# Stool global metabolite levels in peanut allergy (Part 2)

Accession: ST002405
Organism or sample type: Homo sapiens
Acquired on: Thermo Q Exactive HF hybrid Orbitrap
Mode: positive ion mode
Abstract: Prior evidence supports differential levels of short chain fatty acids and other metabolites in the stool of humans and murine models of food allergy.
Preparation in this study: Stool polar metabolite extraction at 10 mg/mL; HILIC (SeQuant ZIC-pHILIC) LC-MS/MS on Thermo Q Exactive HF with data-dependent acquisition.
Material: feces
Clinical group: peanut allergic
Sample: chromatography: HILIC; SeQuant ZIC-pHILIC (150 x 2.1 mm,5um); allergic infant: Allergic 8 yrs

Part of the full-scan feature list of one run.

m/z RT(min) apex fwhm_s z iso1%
118.3914 8.23 2.9e5 17 - -
189.0744 8.23 2.7e5 25 - -
235.1644 8.23 2.5e5 10 - -
158.0682 8.23 2.3e5 10 - -
155.0690 8.23 2.2e5 25 - -
291.1039 8.23 1.3e5 9 - -
150.4951 8.23 1.1e5 11 - -
102.0556 8.25 5.4e5 11 - -
314.1214 8.25 3.2e5 18 - -
117.8060 8.25 2.6e5 8 - -
275.0722 8.25 1.6e5 29 - -
219.0828 8.25 1.6e5 16 - -
131.0902 8.28 4.8e5 6 - -
244.1301 8.28 4.4e5 16 - -
118.0402 8.28 4.1e5 16 - -
303.1564 8.28 3.8e5 18 - -
213.0859 8.28 2.9e5 28 - -
88.0612 8.28 1.8e5 11 - -
219.0851 8.28 1.7e5 17 - -
218.1137 8.28 1.5e5 13 - -
512.3190 8.28 1.4e5 8 - -
144.1023 8.30 4.6e5 15 - -
142.0699 8.30 4.2e5 7 - -
144.6178 8.30 2.9e5 6 - -
299.1697 8.30 2.8e5 14 - -
202.1067 8.30 2.2e5 30 - -
187.0362 8.30 2.1e5 10 - -
163.0715 8.30 2.1e5 9 - -
176.1287 8.30 2.0e5 13 - -
275.1614 8.30 1.8e5 28 - -
250.1295 8.30 1.7e5 38 - -
241.1181 8.30 1.7e5 12 - -
88.0616 8.30 1.7e5 11 - -
191.1023 8.30 1.7e5 9 - -
275.0750 8.30 1.5e5 57 - -
150.1246 8.30 1.5e5 14 - -
373.1590 8.30 1.5e5 22 - -
227.0793 8.30 1.4e5 7 - -
372.1535 8.30 1.3e5 5 - -
207.1043 8.30 1.1e5 8 - -
150.0923 8.32 6.4e5 10 - -
244.1279 8.32 4.7e5 15 - -
174.1244 8.32 3.9e5 15 - -
213.0880 8.32 3.2e5 25 - -
196.0709 8.32 2.9e5 12 - -
100.0763 8.32 2.6e5 12 - -
183.0747 8.32 2.6e5 9 - -
171.0847 8.32 2.5e5 15 - -
272.1142 8.32 2.1e5 38 - -
217.1559 8.32 1.9e5 15 - -
258.0963 8.32 1.8e5 21 - -
278.1487 8.32 1.7e5 12 - -
222.1347 8.32 1.7e5 12 - -
472.2793 8.32 1.4e5 15 - -
312.1797 8.32 1.3e5 41 - -
231.0965 8.32 1.1e5 22 - -
225.1222 8.32 1.1e5 38 - -
116.0711 8.34 6.3e5 10 - -
272.1226 8.34 4.7e5 15 - -
150.0893 8.34 4.5e5 16 - -
303.1534 8.34 4.2e5 16 - -
196.0726 8.34 3.9e5 13 - -
138.0491 8.34 3.9e5 10 - -
275.1588 8.34 2.6e5 16 - -
151.0557 8.34 2.5e5 15 - -
222.1323 8.34 2.4e5 28 - -
190.1069 8.34 2.1e5 11 - -
299.1728 8.34 2.1e5 16 - -
109.0638 8.34 1.9e5 10 - -
382.1800 8.34 1.8e5 13 - -
258.1098 8.34 1.7e5 17 - -
146.0603 8.34 1.7e5 11 - -
160.0608 8.34 1.7e5 15 - -
260.1141 8.34 1.5e5 49 - -
141.0842 8.34 1.5e5 7 - -
377.1620 8.34 1.5e5 6 - -
213.0970 8.34 1.3e5 11 - -
228.1236 8.34 1.3e5 9 - -
229.1171 8.34 1.2e5 22 - -
178.0713 8.34 1.2e5 11 - -
277.0880 8.37 6.7e5 33 - -
272.1252 8.37 3.6e5 33 - -
426.1891 8.37 3.6e5 17 1 30
289.1406 8.37 2.9e5 37 - -
219.1348 8.37 2.4e5 19 - -
250.1272 8.37 2.0e5 31 - -
382.1834 8.37 1.9e5 15 - -
219.1328 8.37 1.9e5 11 - -
200.0922 8.37 1.6e5 9 - -
157.0250 8.37 1.5e5 6 - -
297.1428 8.37 1.5e5 12 - -
145.1196 8.37 1.5e5 13 - -
373.1706 8.37 1.3e5 29 - -
278.1511 8.37 1.3e5 17 - -
295.1280 8.37 1.2e5 9 - -
97.0287 8.37 1.2e5 26 - -
175.0719 8.37 1.1e5 12 - -
126.0550 8.40 4.5e5 7 - -
187.0374 8.40 2.9e5 11 - -
194.1017 8.40 2.6e5 15 - -
